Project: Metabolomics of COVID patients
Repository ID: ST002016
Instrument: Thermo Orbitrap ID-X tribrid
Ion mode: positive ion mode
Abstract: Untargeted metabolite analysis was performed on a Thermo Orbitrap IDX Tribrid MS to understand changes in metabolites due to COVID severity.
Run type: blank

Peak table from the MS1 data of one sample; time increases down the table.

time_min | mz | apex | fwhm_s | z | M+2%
14.53 | 212.947 | 1.4e6 | 4 | - | -
14.53 | 214.929 | 1.1e6 | 7 | - | -
14.53 | 200.963 | 5.2e5 | 4 | - | -
14.53 | 198.967 | 5.1e5 | 5 | - | -
14.53 | 212.983 | 4.6e5 | 4 | - | -
14.53 | 244.973 | 4.4e5 | 4 | - | -
14.53 | 282.828 | 2.8e5 | 6 | - | -
14.53 | 264.946 | 2.2e5 | 5 | - | -
14.53 | 163.988 | 2.2e5 | 14 | - | -
14.53 | 224.967 | 1.4e6 | 5 | - | -
14.53 | 178.902 | 9.7e5 | 7 | - | -
14.53 | 192.009 | 4.8e5 | 8 | - | -
14.53 | 238.946 | 4.1e5 | 4 | - | -
14.53 | 210.951 | 3.2e5 | 4 | - | -
14.53 | 318.878 | 2.9e5 | 5 | - | -
14.54 | 121.008 | 2.4e6 | 2 | - | -
14.54 | 192.940 | 1.4e6 | 5 | - | -
14.54 | 317.115 | 3.6e5 | 6 | - | -
14.54 | 304.899 | 2.4e5 | 4 | - | -
14.54 | 262.949 | 2.2e5 | 4 | - | -
14.55 | 127.956 | 1.7e6 | 10 | - | -
14.55 | 153.070 | 1.4e6 | 6 | - | -
14.55 | 292.879 | 1.1e6 | 4 | - | -
14.55 | 128.964 | 6.0e5 | 10 | - | -
14.55 | 256.955 | 5.7e5 | 5 | - | -
14.55 | 252.961 | 4.8e5 | 5 | - | -
14.55 | 242.939 | 3.4e5 | 5 | - | -
14.55 | 128.956 | 2.3e5 | 6 | - | -
14.55 | 290.883 | 2.2e5 | 5 | - | -
14.55 | 115.015 | 2.3e6 | 6 | - | -
14.55 | 121.044 | 1.9e6 | 3 | - | -
14.55 | 97.004 | 1.2e6 | 6 | - | -
14.55 | 225.027 | 1.0e6 | 4 | - | -
14.55 | 244.935 | 7.2e5 | 6 | - | -
14.55 | 205.021 | 6.9e5 | 6 | - | -
14.55 | 231.020 | 5.6e5 | 4 | - | -
14.55 | 232.980 | 4.4e5 | 4 | - | -
14.55 | 242.935 | 3.8e5 | 6 | - | -
14.55 | 150.998 | 3.7e5 | 6 | - | -
14.55 | 129.027 | 3.4e5 | 2 | - | -
